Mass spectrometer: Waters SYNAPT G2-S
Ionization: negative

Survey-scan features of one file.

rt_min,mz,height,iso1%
6.54,373.188,6.9e2,-
6.54,285.171,6.4e2,-
6.54,248.130,4.6e2,-
6.54,239.128,4.4e2,-
6.54,328.119,4.4e2,-
6.54,428.203,4.2e2,-
6.56,270.171,3.4e3,-
6.56,346.170,2.0e3,-
6.56,327.108,1.1e3,-
6.56,373.148,1.0e3,-
6.56,437.181,9.4e2,-
6.56,393.157,7.4e2,-
6.56,499.178,6.2e2,-
6.56,281.176,5.8e2,-
6.56,307.119,5.6e2,-
6.56,469.168,5.5e2,-
6.56,241.018,5.1e2,-
6.56,392.992,4.4e2,-
6.56,348.150,4.4e2,-
6.56,573.130,3.7e2,-
6.58,215.129,4.3e3,-
6.58,403.235,1.8e3,-
6.58,483.225,9.7e2,19
6.58,236.093,8.2e2,-
6.58,375.016,5.8e2,-
6.58,350.166,5.4e2,-
6.58,310.166,5.3e2,-
6.59,225.150,3.6e3,-
6.59,288.127,1.9e3,-
6.59,279.160,8.8e2,-
6.59,455.193,8.1e2,-
6.59,351.109,5.4e2,-
6.59,343.141,5.1e2,-
6.59,308.151,4.5e2,-
6.59,239.165,4.1e2,-
6.59,341.196,3.6e2,-
6.59,325.165,3.0e2,-
6.62,183.139,3.0e3,-
6.62,162.023,2.9e3,-
6.62,425.183,2.7e3,-
6.62,199.134,2.4e3,-
6.62,367.141,2.0e3,-
6.62,268.156,1.8e3,-
6.62,553.104,1.6e3,30
6.62,443.193,1.3e3,-
6.62,397.060,1.3e3,-
6.62,363.182,1.3e3,-
6.62,193.035,1.1e3,-
6.62,264.128,7.2e2,-
6.62,374.164,5.9e2,-
6.62,341.159,5.7e2,-
6.62,165.128,5.3e2,-
6.62,358.173,5.2e2,-
6.62,460.255,5.1e2,-
6.62,323.187,3.5e2,-
6.62,575.087,3.1e2,-
6.62,371.173,3.0e2,-
6.64,327.219,5.4e3,21
6.64,269.140,3.4e3,-
6.64,225.113,3.1e3,-
6.64,525.036,2.7e3,33
6.64,513.072,2.2e3,-
6.64,406.193,1.9e3,-
6.64,404.175,1.8e3,-
6.64,299.096,1.8e3,-
6.64,266.140,1.7e3,-
6.64,385.087,1.3e3,-
6.64,451.197,1.1e3,-
6.64,415.098,1.1e3,-
6.64,314.108,1.1e3,-
6.64,423.207,1.0e3,-
6.64,251.129,1.0e3,-
6.64,503.120,9.1e2,-
6.64,460.233,6.6e2,-
6.64,298.054,5.4e2,-
6.64,602.228,4.8e2,-
6.64,306.138,4.3e2,-
6.66,270.171,4.9e3,17
6.66,345.229,3.8e3,-
6.66,513.142,2.3e3,31
6.66,157.123,1.9e3,-
6.66,451.161,1.2e3,-
6.66,283.192,1.1e3,-
6.66,373.260,6.8e2,-
6.66,251.092,6.3e2,-
6.66,497.238,6.0e2,-
6.66,418.230,4.8e2,-
6.66,269.100,4.4e2,-
6.66,357.172,3.2e2,-
6.67,271.155,2.8e3,-
6.67,365.165,1.0e3,-
6.67,377.157,9.6e2,-
6.67,402.169,7.4e2,-
6.67,367.214,6.2e2,-
6.67,127.113,5.5e2,-
6.67,368.145,5.0e2,-
6.67,253.053,4.7e2,-
6.67,399.166,3.9e2,-
6.67,155.108,3.5e2,-
6.67,351.218,3.5e2,-
